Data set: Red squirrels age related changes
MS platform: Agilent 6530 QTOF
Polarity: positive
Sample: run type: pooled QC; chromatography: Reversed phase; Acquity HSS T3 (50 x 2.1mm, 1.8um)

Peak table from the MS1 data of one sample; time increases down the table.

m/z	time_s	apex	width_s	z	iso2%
429.112	545	2.4e3	4	-	-
192.066	550	2.6e3	6	-	-
184.997	554	2.8e3	11	-	-
184.994	558	3.4e3	11	-	-
205.080	559	4.9e3	8	1	-
193.084	564	2.6e3	8	-	-
184.995	565	2.9e3	17	-	-
333.064	567	2.7e3	6	-	-
311.082	567	1.4e4	5	1	8
333.062	567	3.4e3	5	-	-
181.084	571	3.0e3	11	-	-
127.111	573	2.4e3	5	-	-
167.104	574	9.9e3	5	1	-
109.101	574	4.7e3	5	1	-
481.263	575	1.3e4	4	1	6
459.280	575	4.0e3	4	1	-
476.308	575	5.6e3	4	1	-
209.081	580	4.1e3	5	-	-
199.130	580	3.2e3	5	-	-
795.872	581	4.0e3	5	2	-
174.148	581	3.3e3	6	-	-
497.234	584	2.5e3	4	3	-
745.348	584	1.4e4	4	2	-
504.562	584	2.6e3	5	3	-
232.097	586	5.2e3	5	1	-
254.079	587	3.5e3	5	1	-
203.066	588	5.0e3	6	-	-
143.960	588	3.7e3	76	-	-
184.995	595	3.2e3	20	-	-
195.102	596	3.5e3	6	-	-
210.111	596	3.4e3	5	-	-
186.149	602	1.3e4	5	1	-
184.992	606	3.3e3	7	-	-
564.310	608	3.4e3	5	1	10
199.095	609	2.5e3	3	-	-
184.995	611	3.0e3	4	-	-
520.334	613	4.2e3	4	1	-
525.288	613	1.0e4	4	1	5
503.307	613	3.5e3	4	1	-
107.070	614	5.1e3	6	-	-
89.060	614	2.9e3	5	-	-
197.079	616	1.5e4	5	-	-
143.069	617	4.1e3	6	-	-
175.097	617	4.1e3	5	1	-
203.111	617	3.4e3	5	1	-
220.137	617	9.3e3	5	1	-
250.148	621	3.3e3	6	-	-
149.003	621	3.2e3	274	-	-
229.141	623	1.2e4	5	1	-
142.966	623	4.1e3	36	-	-
207.159	624	3.0e3	5	-	-
163.062	627	4.2e3	21	1	-
229.141	632	8.7e3	5	1	-
184.997	632	3.0e3	7	-	-
207.159	632	2.8e3	6	-	-
190.086	636	1.1e4	6	1	-
341.219	636	4.7e3	8	-	-
130.065	637	3.4e3	5	-	-
212.069	637	2.6e3	5	-	-
184.992	638	3.2e3	8	-	-
227.126	639	7.7e3	5	1	-
169.122	639	3.5e3	6	-	-
299.129	643	1.3e4	5	1	-
492.187	643	4.5e3	6	1	-
250.148	644	3.9e3	6	-	-
186.149	645	6.5e3	5	-	-
569.314	648	7.1e3	4	1	5
564.360	648	3.0e3	4	1	-
233.080	649	7.2e3	5	1	-
179.105	650	4.6e3	7	-	-
392.704	650	2.7e3	5	2	-
285.096	650	2.4e3	5	-	-
149.003	651	3.3e3	73	-	-
171.149	651	2.7e3	5	-	-
337.126	652	2.5e3	5	1	-
247.094	654	3.2e3	5	-	-
189.113	657	1.4e4	5	1	4
125.096	657	1.0e4	5	-	-
206.139	657	8.3e3	5	-	-
284.059	657	5.9e3	5	-	-
125.542	657	3.1e3	5	-	-
153.091	657	2.5e3	6	-	-
245.097	657	2.4e3	6	-	-
134.547	658	8.3e3	5	-	-
415.165	658	3.6e3	4	1	-
268.087	658	3.4e3	6	-	-
97.102	658	3.3e3	6	-	-
233.078	658	3.2e3	7	-	-
203.128	658	2.9e3	5	-	-
283.053	658	2.6e3	6	-	-
194.118	659	2.5e3	59	-	-
277.039	662	2.9e3	6	1	-
246.022	663	8.1e3	5	1	-
189.022	663	6.2e3	5	1	-
230.049	663	3.8e3	5	-	-
115.529	663	3.5e3	5	-	-
277.042	663	2.8e3	7	-	-
236.016	663	4.2e3	7	-	-
235.028	663	3.5e3	6	-	-
255.120	667	2.7e3	3	-	-
126.088	668	2.6e3	19	-	-
269.137	668	2.5e3	5	-	-
201.112	669	9.0e3	8	1	-
224.106	669	4.0e3	5	-	-
218.139	670	4.3e3	6	-	-
227.126	674	1.3e4	7	1	-
169.122	674	4.5e3	5	1	-
383.169	674	2.9e3	4	-	-
151.049	674	2.4e3	4	-	-
209.095	675	5.6e3	6	-	-
237.112	676	3.3e3	7	-	-
155.107	677	5.0e3	8	-	-
138.026	679	3.0e3	6	-	-
117.010	679	7.6e3	5	-	-
279.018	679	7.1e3	5	1	-
294.991	679	6.7e3	5	1	26
214.040	679	5.7e3	4	2	-
326.009	679	4.8e3	5	-	-
613.342	679	4.2e3	4	1	12
233.021	679	3.5e3	6	-	-
318.167	679	3.1e3	5	-	-
608.384	679	2.8e3	3	1	-
667.298	682	3.4e3	5	2	-
139.965	684	2.5e3	178	-	-
158.006	686	3.8e3	402	-	-
200.074	689	4.2e3	5	-	-
222.056	689	4.8e3	6	-	-
213.148	689	2.7e3	14	-	-
229.142	691	3.8e3	4	-	-
197.116	694	6.4e3	5	1	-
273.160	694	2.4e3	5	-	-
157.123	695	4.2e3	5	1	-
194.119	695	2.4e3	47	-	-
139.112	695	4.2e3	5	-	-
209.118	695	2.7e3	6	-	-
209.116	696	2.4e3	6	-	-
315.196	699	2.6e3	6	-	-
577.226	700	2.5e3	5	1	15
126.087	700	2.5e3	12	-	-
555.244	700	2.5e3	5	1	-
143.960	702	4.5e3	114	-	-
267.124	704	3.5e3	5	-	-
227.127	704	2.4e3	6	-	-
211.097	705	2.8e3	7	-	-
383.170	706	2.4e3	6	-	-
533.236	707	3.1e3	5	1	-
340.182	707	2.8e3	5	-	-
340.177	708	3.2e3	5	2	-
791.340	710	4.9e3	15	2	-
584.294	711	2.8e3	5	2	-
223.097	711	2.5e3	8	-	-
584.542	711	3.7e3	5	2	-
213.067	711	2.9e3	7	-	-
191.085	712	5.7e3	6	1	-
190.086	712	3.5e3	5	-	-
183.100	715	3.5e3	6	-	-
126.977	716	7.2e3	197	-	-
227.130	718	2.4e3	9	-	-
382.190	720	2.8e3	5	2	-
139.965	722	2.7e3	46	-	-
267.123	722	5.5e3	9	-	-
361.140	723	3.6e3	3	-	-
413.123	725	3.0e3	6	1	-
308.154	733	2.4e3	7	-	-
149.003	734	3.3e3	176	-	-
362.192	735	2.9e3	5	2	-
253.143	736	5.1e3	5	1	-
167.069	737	2.6e3	11	-	-
151.076	737	8.9e3	10	1	-
209.116	737	5.6e3	6	-	-
551.248	738	3.7e3	6	1	10
317.212	738	2.8e3	6	1	-
249.112	739	6.1e3	5	1	-
223.095	740	8.4e3	5	-	-
251.139	740	3.8e3	6	-	-
183.102	741	3.3e3	5	-	-
416.263	742	2.6e3	5	1	-
404.204	745	2.8e3	4	2	-
155.107	748	5.2e3	6	1	-
142.159	748	3.7e3	6	-	-
195.100	748	8.7e3	5	1	-
135.117	758	4.3e3	6	-	-
193.064	758	3.9e3	6	2	-
384.206	758	2.6e3	4	2	-
265.061	762	4.6e3	5	1	-
243.079	762	3.9e3	5	-	-
423.738	767	2.5e3	4	2	-
531.221	767	2.4e3	4	1	-
426.215	768	3.1e3	5	2	-
491.229	768	2.8e3	6	1	-
315.195	768	2.7e3	6	1	-
401.194	769	2.9e3	6	1	-
379.211	769	2.7e3	5	1	-
107.029	772	3.5e3	538	-	-
215.105	772	1.2e4	5	1	-
477.249	773	4.2e3	4	1	9
139.966	779	3.0e3	46	-	-
139.112	780	3.0e3	6	1	-
157.123	781	2.8e3	7	-	-
197.116	781	2.7e3	6	-	-
166.087	785	3.0e3	6	-	-
535.252	788	3.1e3	5	1	-
477.248	788	2.6e3	6	1	-
445.751	788	2.7e3	4	2	-
297.183	789	3.2e3	5	1	-
225.111	791	1.2e4	6	1	-
207.136	791	4.7e3	6	-	-
314.233	791	1.3e4	5	-	-
409.184	791	1.1e4	5	1	-
185.117	791	5.5e3	4	1	-
193.159	791	4.0e3	5	-	-
224.126	797	5.0e3	6	-	-
202.145	797	3.7e3	6	-	-
245.070	798	3.1e3	6	-	-
166.087	799	4.6e3	6	-	-
203.104	801	2.7e3	5	-	-
97.969	802	6.0e3	263	-	-
181.122	802	2.8e3	6	1	-
399.164	804	4.7e3	5	1	-
422.130	807	2.9e3	5	2	-
470.242	809	2.8e3	5	2	-
389.230	815	2.5e3	5	1	-
383.184	816	3.1e3	7	1	-
361.202	816	9.1e3	6	1	-
253.142	816	4.5e3	6	-	-
143.961	819	5.8e3	24	-	-
537.268	821	3.4e3	6	1	-
303.231	821	2.6e3	6	-	-
236.072	822	5.8e3	6	-	-
116.030	822	3.0e3	8	-	-
236.071	822	5.2e3	6	-	-
214.089	822	4.4e3	5	-	-
223.130	822	3.7e3	8	-	-
183.138	822	2.4e3	6	-	-
422.130	823	4.4e3	5	2	-
136.044	823	4.4e3	7	-	-
235.029	824	3.5e3	6	-	-
133.065	824	1.2e4	6	-	-
277.041	824	7.5e3	6	-	-
139.018	824	3.1e3	5	-	-
189.023	824	2.8e3	5	-	-
276.057	824	2.7e3	6	-	-
246.022	825	9.2e3	6	1	-
230.050	825	8.1e3	6	-	-
151.077	825	6.1e3	6	-	-
287.048	825	3.7e3	6	-	-
169.122	825	2.8e3	7	1	-
187.133	825	6.5e3	5	1	-
209.116	826	1.1e4	5	1	-
253.143	826	2.5e3	7	-	-
180.102	827	2.7e3	4	-	-
227.126	827	8.6e3	5	1	-
211.131	827	2.7e3	8	-	-
249.112	827	2.4e3	5	1	-
411.201	829	2.7e3	8	1	-
185.118	835	5.4e3	6	-	-
203.128	835	2.5e3	6	1	-
225.111	836	1.3e4	5	1	-
409.183	836	2.7e3	6	1	-
143.994	836	2.5e3	4	-	-
143.960	839	6.0e3	27	-	-
145.955	839	2.5e3	66	-	-
537.268	841	4.0e3	5	1	-
479.265	842	4.2e3	6	1	-
611.329	842	2.6e3	12	-	-
747.408	843	5.9e3	4	1	27
249.111	844	3.5e3	6	1	-
253.143	846	3.0e3	5	-	-
459.238	848	5.8e3	5	1	-
441.229	848	4.2e3	5	1	-
517.241	848	7.2e3	5	1	-
283.206	848	7.0e3	5	1	-
337.237	848	5.0e3	8	1	-
337.238	849	4.3e3	7	1	-
711.284	849	3.3e3	8	1	-
513.273	849	2.6e3	7	-	-
139.966	855	3.4e3	199	-	-
633.342	855	2.9e3	14	2	-
322.169	856	2.7e3	6	-	-
422.130	857	4.2e3	7	2	-
383.171	859	6.7e3	6	1	-
186.985	859	2.5e3	52	-	-
129.984	859	2.5e3	5	-	-
223.131	861	4.2e3	7	-	-
241.142	861	6.0e3	8	-	-
209.118	861	3.7e3	4	-	-
237.115	861	2.9e3	5	-	-
249.169	862	4.0e3	5	-	-
367.140	862	3.0e3	5	1	-
252.158	862	2.9e3	5	-	-
231.142	863	5.6e3	5	1	-
713.299	864	4.2e3	6	1	21
479.264	864	2.8e3	7	1	-
116.029	865	2.8e3	202	-	-
655.356	866	3.4e3	10	2	-
163.112	867	1.2e4	6	1	-
182.985	868	1.1e4	624	1	-
422.127	870	2.4e3	4	2	-
261.111	871	6.3e3	7	1	-
142.966	871	5.8e3	569	-	-
140.992	872	2.5e3	3	-	-
655.373	874	2.6e3	12	-	-
379.213	876	2.6e3	5	1	-
459.239	877	3.2e3	11	-	-
674.884	877	2.4e3	14	1	-
140.987	879	2.4e3	12	-	-
236.162	879	3.3e3	6	-	-
677.369	879	3.2e3	9	2	-
457.584	879	2.7e3	11	-	-
214.180	880	4.4e3	6	-	-
422.129	880	2.7e3	5	2	-
253.142	880	7.0e3	6	1	-
268.188	880	5.1e3	6	1	-
475.198	882	2.7e3	5	-	-
263.126	882	2.7e3	7	1	-
261.111	884	9.6e3	6	1	-
140.993	884	2.6e3	13	-	-
184.991	885	6.0e3	229	-	-
677.382	886	2.6e3	16	-	-
143.961	887	6.8e3	58	-	-
223.100	889	4.5e3	5	-	-
245.079	889	1.2e4	5	1	-
149.021	889	7.8e3	5	-	-
473.916	889	3.1e3	17	3	-
472.260	890	2.8e3	16	3	-
696.899	890	2.6e3	14	2	-
191.164	890	4.0e3	8	-	-
473.913	890	3.6e3	9	3	-
59.050	890	2.6e3	7	-	-
699.383	891	3.4e3	11	2	-
216.195	891	3.9e3	5	-	-
301.217	891	3.1e3	6	1	-
238.179	892	4.3e3	6	-	-
535.252	892	2.6e3	7	1	30
149.006	894	2.9e3	6	-	-
699.393	897	2.6e3	5	2	-
488.591	899	4.6e3	13	3	-
486.936	901	3.9e3	13	3	-
699.402	901	2.4e3	10	-	-
267.206	901	3.3e3	4	1	-
721.399	901	2.9e3	14	2	-
301.217	903	4.0e3	5	1	-
209.119	903	4.1e3	7	-	-
535.252	903	3.6e3	6	1	-
249.113	904	2.7e3	4	-	-
199.134	906	6.2e3	5	-	-
239.127	906	1.2e4	5	1	-
97.969	907	6.9e3	364	-	-
316.249	907	3.8e3	5	-	-
233.152	908	1.1e4	5	-	-
515.287	908	4.5e3	5	-	-
537.267	909	3.7e3	7	1	-
193.158	909	3.5e3	4	-	-
321.243	909	3.5e3	5	1	-
177.055	910	6.5e3	5	-	-
503.266	910	4.5e3	14	3	-
501.613	910	4.1e3	15	1	-
223.100	910	3.5e3	4	-	-
516.287	910	3.2e3	6	-	-
186.983	910	2.5e3	11	-	-
501.609	911	3.7e3	8	3	-
740.924	912	2.4e3	11	2	-
237.166	913	2.4e3	7	-	-
331.085	913	1.5e4	6	1	28
505.275	913	9.1e3	4	1	-
365.209	913	7.9e3	4	2	-
269.111	913	7.3e3	5	-	-
275.124	913	7.2e3	6	1	-
514.226	913	4.4e3	4	-	-
273.130	913	4.4e3	6	-	-
743.409	913	3.0e3	9	-	-
485.281	913	2.9e3	4	1	-
475.234	913	2.6e3	8	1	-
153.127	914	1.0e4	6	1	-
129.054	914	4.7e3	6	-	-
729.408	914	4.6e3	4	1	11
515.234	914	4.3e3	3	-	-
301.126	914	3.6e3	5	-	-
258.119	914	2.6e3	4	2	-
316.109	914	8.5e3	6	-	-
135.114	914	7.7e3	7	1	-
330.078	914	7.2e3	6	-	-
135.559	914	3.9e3	6	-	-
521.241	914	2.9e3	5	1	-
923.013	915	2.4e3	50	-	-
241.178	917	1.1e4	5	1	-
109.102	917	2.7e3	6	-	-
516.286	919	4.5e3	14	-	-
518.276	919	3.5e3	13	-	-
369.153	920	6.2e3	4	1	-
517.941	921	4.1e3	15	-	-
516.621	921	3.2e3	11	-	-
140.992	921	2.4e3	8	-	-
344.244	921	3.3e3	7	-	-
143.962	922	6.8e3	30	-	-
149.004	925	3.1e3	56	-	-
180.136	926	1.1e4	5	1	-
255.158	927	4.3e3	8	1	-
140.993	927	2.7e3	17	-	-
328.249	930	1.0e4	5	1	-
